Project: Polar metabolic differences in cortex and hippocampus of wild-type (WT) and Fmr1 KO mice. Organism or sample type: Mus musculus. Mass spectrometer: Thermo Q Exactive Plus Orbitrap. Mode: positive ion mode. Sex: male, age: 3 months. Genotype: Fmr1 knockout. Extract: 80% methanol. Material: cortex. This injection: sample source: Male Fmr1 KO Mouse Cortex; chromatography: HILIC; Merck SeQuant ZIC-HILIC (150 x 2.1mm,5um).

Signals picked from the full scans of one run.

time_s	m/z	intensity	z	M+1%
198	159.157	9.2e4	-	-
198	136.112	7.6e4	-	-
198	246.097	6.0e4	-	-
198	919.490	5.4e4	-	-
198	139.075	4.4e4	-	-
198	88.113	4.4e4	-	-
198	203.184	4.4e4	-	-
199	102.055	1.1e5	-	-
199	105.074	6.8e4	-	-
199	263.106	6.6e4	-	-
199	124.112	5.1e4	-	-
199	149.060	5.0e4	-	-
199	209.069	4.6e4	-	-
199	169.086	3.9e4	-	-
199	236.073	3.8e4	-	-
199	184.097	3.7e4	-	-
201	148.043	5.6e5	1	7
201	122.081	2.8e5	-	-
201	226.913	1.9e5	-	-
201	198.112	6.1e4	-	-
201	149.082	5.1e4	-	-
201	204.087	4.8e4	-	-
201	156.077	4.5e4	-	-
201	225.196	4.3e4	-	-
201	187.107	4.3e4	-	-
201	852.799	3.7e4	-	-
201	155.081	3.6e4	-	-
202	100.112	5.7e5	1	9
202	115.050	1.2e5	-	-
202	204.123	1.2e5	-	-
202	83.050	8.5e4	-	-
202	128.144	7.3e4	-	-
202	141.091	6.6e4	-	-
202	172.133	6.3e4	-	-
202	186.113	5.9e4	-	-
202	115.063	5.1e4	-	-
202	183.113	4.8e4	-	-
202	187.144	4.4e4	-	-
202	186.222	4.3e4	-	-
202	214.159	4.3e4	-	-
202	168.138	4.0e4	-	-
202	240.170	3.4e4	-	-
202	121.101	2.9e4	-	-
204	172.112	4.7e5	1	11
204	435.167	2.2e5	-	-
204	200.143	1.8e5	-	-
204	198.128	1.4e5	-	-
204	444.404	1.3e5	-	-
204	437.164	1.2e5	-	-
204	143.118	1.1e5	-	-
204	232.169	7.7e4	-	-
204	85.011	7.2e4	-	-
204	202.123	5.9e4	-	-
204	159.075	5.8e4	-	-
204	102.038	5.3e4	-	-
204	176.020	5.3e4	-	-
204	173.074	5.1e4	-	-
205	168.069	3.2e5	-	-
205	409.271	1.9e5	-	-
205	156.042	1.8e5	-	-
205	530.529	1.6e5	-	-
205	170.118	1.1e5	-	-
205	290.074	9.4e4	-	-
205	183.095	9.4e4	-	-
205	182.190	8.7e4	-	-
205	264.268	7.4e4	-	-
205	393.297	7.4e4	-	-
205	204.051	6.7e4	-	-
205	233.150	6.0e4	-	-
205	229.236	5.9e4	-	-
205	143.082	5.5e4	-	-
205	136.086	5.1e4	-	-
205	108.081	5.1e4	-	-
205	137.071	4.9e4	-	-
205	118.082	4.9e4	-	-
205	151.087	4.7e4	-	-
205	129.066	4.0e4	-	-
205	251.070	4.0e4	-	-
205	186.076	3.8e4	-	-
205	178.115	3.4e4	-	-
205	258.243	3.2e4	-	-
205	222.149	2.9e4	-	-
207	119.086	4.7e5	-	-
207	219.185	3.3e4	-	-
207	167.107	3.1e4	-	-
208	252.109	2.2e5	1	16
208	191.085	1.4e5	-	-
208	172.146	5.3e4	-	-
208	339.264	4.6e4	-	-
208	300.155	3.3e4	-	-
209	308.091	7.9e4	-	-
209	278.247	5.7e4	-	-
211	91.055	3.7e5	-	-
211	147.076	2.3e5	-	-
211	98.060	6.2e4	-	-
211	95.086	6.1e4	-	-
211	156.050	3.9e4	-	-
211	167.074	3.8e4	-	-
211	120.056	3.5e4	-	-
212	234.133	2.2e5	-	-
